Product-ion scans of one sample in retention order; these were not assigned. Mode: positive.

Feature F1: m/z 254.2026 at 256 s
80.0557 170
84.0490 170
86.0608 164
91.0577 151
99.0985 194
103.0614 188
122.0767 200
130.0456 157
130.1399 139
134.1084 279
136.9305 182
146.0973 448
152.0417 242
163.1927 182
168.1024 176
171.0879 309
173.0224 164
174.0529 170
186.0388 230
188.9272 182
193.0951 188
196.1147 157
206.0979 212
208.9581 176
209.1020 218
209.1153 212
216.9350 151
218.1730 291
218.1995 164
219.1819 145
228.9592 182
230.1026 164
235.1222 188
236.1746 999
246.0751 151
251.0589 151

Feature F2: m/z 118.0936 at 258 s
76.9338 639
105.0367 861
112.0452 999

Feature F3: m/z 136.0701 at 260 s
90.9482 428
92.0288 410
94.0368 553
105.0399 678
119.0301 999
119.0996 196
121.0522 642
123.1480 250
130.9935 428

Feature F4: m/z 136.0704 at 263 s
80.0489 94
90.9496 94
94.0398 84
107.0466 122
109.0516 101
109.0723 125
111.9707 31
119.0354 999
120.0387 108
122.9340 28
127.9297 59

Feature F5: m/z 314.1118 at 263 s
97.0279 260
115.0401 21
119.0361 23
136.0618 999
137.0666 63
143.0151 32
148.0635 39
162.0814 21
164.0582 170
178.0684 40
179.0359 30
179.0446 22
250.1014 21
296.0852 65

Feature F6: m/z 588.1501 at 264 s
121.0404 85
136.0623 325
207.9834 166
207.9933 151
221.9967 82
226.0023 323
248.9970 435
249.0172 118
249.9913 128
250.0063 179
254.0132 141
262.0008 120
267.0016 251
268.0147 120
270.0168 95
274.0195 110
276.0098 82
277.0100 113
280.0230 143
296.0100 110
303.0092 136
306.1926 82
309.8276 85
339.0199 85
340.0373 999
341.0323 151
360.0360 87
363.0512 159
381.0449 146
382.0775 136
382.9951 87
393.0348 128
394.0401 151
439.8682 92
453.0580 271
457.0808 264

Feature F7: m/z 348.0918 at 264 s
84.0448 64
89.9611 116
97.0262 91
127.0413 49
130.0526 104
132.0768 55
136.0131 58
136.0635 999
137.0667 70
137.0918 70
141.0234 52
148.0794 91
173.0909 85
174.9953 82
181.8863 113
183.0609 79
185.0963 180
209.8974 46
213.0116 88
215.9081 76
230.1304 104
233.1406 116
236.0503 58
246.0991 61
276.8726 55
282.8755 94
282.9218 73
296.7703 43
298.1299 82
298.1458 40
312.1114 82
324.8800 73
329.1515 107
330.0714 104
345.1298 79

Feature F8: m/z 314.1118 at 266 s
97.0287 325
119.0363 64
136.0616 999
137.0455 51
137.0634 62
143.0179 37
164.0568 92
178.0728 33
179.0367 37
250.0950 24
296.0784 63

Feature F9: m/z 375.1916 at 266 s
119.0612 148
120.0672 153
130.0508 153
130.0596 148
141.0725 158
143.0704 163
143.0796 153
144.0609 188
149.0515 158
159.1021 153
168.0746 153
169.0752 245
170.0970 367
177.9705 188
178.0583 143
182.0845 158
183.0891 851
184.0964 321
184.1048 163
184.1228 148
185.1083 999
186.0912 321
186.1140 168
191.0499 168
202.0957 173
202.1349 199
204.0875 143
230.1096 448
231.1138 158
239.0160 158
246.1249 362
247.0967 183
258.0243 183
311.1385 163
334.0353 153
339.1411 173

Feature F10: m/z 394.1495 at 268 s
106.0660 278
118.0810 175
124.0329 202
127.0344 186
129.0329 546
130.0506 284
130.0805 186
146.0607 426
148.0734 273
149.0235 175
155.0463 175
156.0431 486
157.0485 196
175.0401 704
176.0731 464
189.1293 191
191.0838 289
202.0496 999
203.0837 393
204.1247 191
205.0575 196
230.0460 584
239.1106 186
247.0720 377
248.0557 453
250.0678 196
265.0773 524
289.1119 196
304.1195 213
305.0285 186
308.9848 213
331.0957 186
350.1733 251
351.1451 191
373.9033 180
376.1258 366

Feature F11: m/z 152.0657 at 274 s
85.9288 63
93.0685 57
110.0387 253
110.0546 54
111.0367 81
111.1348 36
112.0420 27
125.0443 34
125.0682 68
128.0459 258
128.0596 41
134.0457 66
135.0318 999
136.0345 66
137.0936 57
152.0694 292

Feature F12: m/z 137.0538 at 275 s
74.9541 66
82.0416 147
83.9606 43
92.0267 194
92.9017 35
93.0065 124
93.9255 58
94.0403 294
95.0356 108
105.0398 116
108.0547 77
110.0358 999
110.1413 43
111.0380 89
119.0415 186
120.0487 39
121.0488 77
124.0534 105

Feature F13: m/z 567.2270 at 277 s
99.0314 47
118.0877 59
135.0276 44
137.0452 50
152.0546 999
152.0721 242
153.0381 45
153.0530 86
201.0829 59
212.0565 44
230.1142 44
246.0991 47
262.9806 58
264.0666 44
268.1369 52
273.1232 45
284.1010 311
285.1030 92
288.0847 44
295.9270 47
299.0796 58
319.1142 55
323.1303 45
324.9546 50
335.0685 52
345.1696 45
367.0058 67
380.1632 44
439.1750 50
452.1760 47
453.2508 44
458.9787 44
479.0684 48
479.6650 44
490.9917 61
547.0344 59

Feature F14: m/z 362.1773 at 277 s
81.0477 192
84.0441 245
95.0610 192
98.0574 192
99.9201 199
114.0815 271
129.1046 212
133.0479 199
134.9724 284
136.0559 245
141.0179 165
152.0553 999
155.0406 185
164.0190 165
165.0243 199
165.0597 212
184.1021 251
196.0890 212
197.8916 245
202.0914 218
211.0790 172
218.0758 576
232.0410 199
233.0915 185
254.8913 212
278.1222 205
287.0567 218
287.1293 212
288.0301 172
291.1194 496
299.1591 205
303.1465 218
318.9693 172
337.9497 172
346.1060 179
359.4379 199

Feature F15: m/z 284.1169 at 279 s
80.0229 20
98.0589 21
98.9568 25
99.0954 22
100.0788 20
102.0522 28
110.0358 115
112.0777 25
114.1110 26
120.0806 23
130.0491 28
134.0404 21
135.0325 137
135.9417 23
138.0542 21
143.0302 21
152.0571 999
152.0797 70
153.0409 230
153.0722 26
153.0911 23
153.1517 23
155.0482 22
160.1000 23
167.0620 29
182.0920 40
183.0546 20
186.1224 23
213.0966 22
232.1132 23
233.0611 24
251.9644 22
275.1534 21

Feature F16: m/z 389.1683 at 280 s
84.9623 344
116.0685 344
130.0508 430
130.0596 344
131.0566 376
136.0559 645
141.0506 312
144.0831 537
148.9898 365
149.0300 548
155.0711 322
157.0745 612
169.0769 871
169.0902 333
172.0913 699
172.1011 580
185.0692 623
202.0927 591
209.1197 322
217.0703 333
217.0838 344
229.0565 365
232.1226 398
245.9022 333
260.1024 902
292.1444 355
304.9536 398
324.2126 344
325.1588 398
326.1091 322
327.1244 333
331.1378 462
339.1609 333
348.1110 344
370.1534 365
371.1318 999

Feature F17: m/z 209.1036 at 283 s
91.0548 160
92.0479 141
94.0606 192
94.0829 179
105.0716 263
105.0838 218
107.0498 154
108.1454 83
114.0946 128
118.0694 199
120.0434 301
121.0623 154
131.9747 109
132.0486 160
136.0768 692
136.0881 122
136.1149 166
142.9789 179
146.0608 999
148.1036 211
149.0590 122
149.0744 403
152.0266 218
158.0611 160
163.1105 186
174.0529 179
184.9609 166
188.0004 90
192.1263 141
194.0791 192
195.0592 173
202.9672 160

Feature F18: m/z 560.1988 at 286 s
124.0312 136
124.0407 195
128.0172 272
129.0594 74
129.0681 114
137.0452 76
148.1147 81
152.0303 74
156.0111 999
156.0353 81
158.0072 81
172.0793 79
182.0275 574
183.0290 131
199.0562 131
205.0619 76
210.0305 88
222.0200 124
222.0400 83
248.0337 155
256.0976 79
270.0620 79
285.0588 76
302.0815 236
356.0887 136
372.9832 81
373.1074 81
413.1142 86
431.1230 989
431.1446 229
432.1178 186
466.5330 100
467.1350 81
499.6978 81
542.1508 458
560.2004 136

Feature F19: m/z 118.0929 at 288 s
87.9269 814
111.9853 962
114.9662 999

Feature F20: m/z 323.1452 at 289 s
84.0462 119
107.0480 320
112.0939 157
130.0473 147
142.0487 179
144.0664 185
144.0784 342
156.0697 163
160.0768 136
162.9151 130
166.9967 125
171.1508 109
176.0804 125
194.1324 179
201.0938 152
210.0771 114
211.0834 174
212.0600 271
216.1105 114
218.0005 103
222.9145 103
225.0980 103
245.0771 201
261.0354 109
262.0406 163
268.0742 157
268.1118 130
278.1094 130
279.0836 277
294.0967 999
294.1363 141
295.1164 125
305.1114 179
306.0994 304
317.1238 114
321.0121 109

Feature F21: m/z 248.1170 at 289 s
84.0455 914
90.9029 169
91.0475 169
98.0634 158
110.0546 169
114.9629 158
116.0586 181
118.0929 316
118.1076 158
129.0629 152
145.0935 181
147.0788 175
148.0533 231
153.0248 220
156.1029 265
158.0611 158
159.0558 158
169.1440 169
174.0872 169
175.1148 164
179.9631 192
184.0965 999
185.1254 186
186.0681 209
187.1325 158
189.0367 203
189.9597 158
201.0916 169
206.0913 209
206.1089 158
209.1352 186
228.9337 237
229.1167 186
230.1000 576
238.0230 169
242.1907 209

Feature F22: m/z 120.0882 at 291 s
77.0385 27
81.0331 30
91.0533 239
91.0610 105
92.0570 50
93.0701 106
95.0497 27
102.0463 45
103.0546 999
104.0583 180
118.0655 90
118.0847 109

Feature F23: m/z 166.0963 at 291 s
77.0390 20
91.0546 113
93.0697 37
102.0473 23
103.0543 378
104.0575 42
107.0492 33
120.0811 999
121.0842 147

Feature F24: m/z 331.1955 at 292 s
103.0548 138
107.0486 24
120.0808 999
120.1056 31
121.0837 59
149.0588 24
166.0860 583
167.0888 55
186.1158 37

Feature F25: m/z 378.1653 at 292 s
84.0465 378
84.0785 164
120.0808 788
121.0848 193
131.0618 185
143.0575 559
144.0676 272
145.0768 559
145.1046 131
146.0815 269
146.0901 203
162.1013 193
166.0850 894
166.0993 407
186.0632 639
187.0495 156
188.0828 588
189.0998 131
190.0702 178
190.0814 196
194.0535 131
206.0926 138
232.0694 603
233.0782 131
233.1181 131
249.0955 465
249.0994 461
250.1147 287
255.0795 131
268.0993 131
274.1170 207
291.1488 999
315.1015 261
345.1668 145
360.1249 164
365.1781 131

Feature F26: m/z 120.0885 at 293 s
91.0536 305
92.0536 26
93.0698 133
95.0495 26
102.0461 63
103.0545 999
104.0586 138
105.0441 22
118.0658 30

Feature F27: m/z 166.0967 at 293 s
91.0544 89
93.0695 36
103.0545 346
104.0573 39
107.0487 29
120.0813 999
121.0841 156

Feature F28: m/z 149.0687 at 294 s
79.0533 261
80.0475 43
88.9563 32
91.0548 168
91.0608 92
93.0677 180
95.0491 168
102.0491 29
102.9775 23
103.0195 26
103.0546 999
103.0832 51
104.0491 25
104.0600 46
104.0772 35
105.0697 66
107.0475 154
107.0584 148
116.9840 38
121.0420 54
121.0741 43
131.0461 61

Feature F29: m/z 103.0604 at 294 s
78.0401 555
79.0549 381
81.0326 444
94.0398 381
95.0512 999
95.9556 190
99.8956 222

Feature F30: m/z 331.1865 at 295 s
103.0544 115
103.0650 20
104.0588 23
107.0500 22
120.0808 999
121.0839 85
131.0491 21
149.0608 39
166.0863 581
166.1120 23
167.0898 56

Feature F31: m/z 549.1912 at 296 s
120.0819 364
121.0853 94
165.9715 86
166.0864 471
175.9991 154
176.0162 245
182.9904 81
183.9820 208
190.9759 81
199.9818 174
203.0741 91
222.0188 130
238.0110 177
246.1471 91
260.9785 86
271.0148 94
280.1247 88
293.0179 96
294.0775 200
294.0905 117
296.1324 94
325.0200 88
339.0845 94
340.0876 606
341.0963 96
342.0865 154
354.0667 112
383.1029 125
385.0580 86
385.0836 999
385.1035 336
386.0896 367
406.1114 83
418.1223 91
459.0640 96
549.1947 112

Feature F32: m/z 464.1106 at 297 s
97.0273 41
136.0616 55
148.0607 23
148.0689 22
162.0792 349
163.0828 27
188.0577 141
189.0628 23
192.0525 125
193.0560 22
206.0646 40
216.0520 21
234.0642 43
252.0732 999
252.1208 31
253.0761 149
254.0791 22

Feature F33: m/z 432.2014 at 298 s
89.0516 191
90.9488 305
118.0677 174
120.0808 999
120.0974 197
130.0491 197
136.0613 257
139.1012 203
144.9608 174
145.0991 209
162.0623 203
166.0865 646
190.9124 180
192.0542 317
203.0086 180
203.1046 180
210.0860 174
212.0520 245
212.9848 191
215.9980 174
231.0928 180
261.0478 180
266.1003 203
269.1004 185
284.9571 215
286.0279 174
321.9564 174
322.0278 180
322.0470 180
324.0390 185
325.9985 215
340.0891 191
353.1042 203
361.2890 197
368.0917 191
413.2066 215

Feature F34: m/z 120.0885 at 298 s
72.9400 57
81.0326 50
89.0386 67
91.0517 174
92.9961 37
93.0700 62
94.0680 60
103.0541 999
104.0053 32
104.0584 87
116.9741 77
118.0884 226

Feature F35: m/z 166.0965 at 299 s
91.0546 107
93.0678 40
102.0456 37
103.0544 310
104.0574 43
107.0485 39
120.0801 999
121.0837 123

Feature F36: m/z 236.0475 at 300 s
81.0339 165
89.9393 158
103.0552 207
104.0569 171
106.9912 213
112.9870 158
116.0735 165
116.9658 195
122.0158 158
123.9664 158
126.0082 353
131.0522 317
131.1214 158
132.0521 171
133.0002 201
136.9530 268
146.0780 177
147.0651 329
149.0590 414
151.0072 177
153.0021 201
153.9522 171
153.9807 201
158.0553 189
158.9736 231
161.0603 183
167.1451 213
175.0208 244
176.9862 999
179.0074 177
179.9796 201
180.1069 165
192.0916 457
193.0285 493
201.1068 171
225.0658 219

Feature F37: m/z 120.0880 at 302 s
77.0412 103
79.0957 58
91.0525 233
91.0635 63
93.0670 116
102.0506 112
102.0754 85
103.0563 215
104.0569 121
104.0662 94
105.0587 134
106.9658 54
109.8732 54
117.8732 103
118.0882 999
118.1160 63

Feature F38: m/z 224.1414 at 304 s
89.0391 194
91.0542 786
93.0693 581
93.0833 73
94.0723 166
95.0490 79
106.0654 227
106.0842 84
107.0482 171
119.0512 87
121.0659 345
134.0599 95
144.0426 76
149.0235 79
152.0662 87
155.0254 118
161.0758 76
161.8636 73
162.0583 477
162.0701 87
163.0382 300
163.0871 90
164.0450 227
165.0559 999
165.0813 76
166.0578 303
167.0382 76
167.0798 84
179.9241 73
180.0671 741
185.1088 98
186.0597 101
207.9856 84
209.0448 365
209.0694 196
210.2325 76

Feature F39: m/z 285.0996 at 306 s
72.9400 239
84.0434 264
85.0287 371
104.0506 239
110.0723 264
115.9663 248
116.9658 322
121.0421 231
130.0526 231
131.9747 256
136.0577 206
137.0685 215
152.0625 272
153.0418 999
153.0646 231
156.9967 248
162.0584 223
173.0627 231
175.1270 281
183.0836 198
184.0917 215
186.0785 297
195.0165 264
197.0634 198
198.0446 198
199.0476 223
200.0488 198
202.1763 264
208.0894 206
215.1013 231
224.1092 231
227.9688 256
229.0889 215
241.0896 512
243.1350 231
267.1327 248

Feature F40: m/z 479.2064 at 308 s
106.0669 107
118.0846 202
125.0699 107
126.9982 121
130.0643 165
137.0738 121
158.0606 257
160.0361 118
162.0546 107
198.0833 110
198.0941 110
213.0988 125
219.0800 110
243.0945 121
265.0451 118
270.0454 140
284.0792 107
287.9080 114
303.0612 107
316.9548 107
344.0415 121
372.1677 110
388.8714 121
394.0749 110
415.1025 187
417.0305 114
417.1170 132
417.1462 158
417.1780 999
417.2227 147
417.6591 121
418.1909 224
418.2068 118
433.2314 118
441.1566 110
461.1140 151
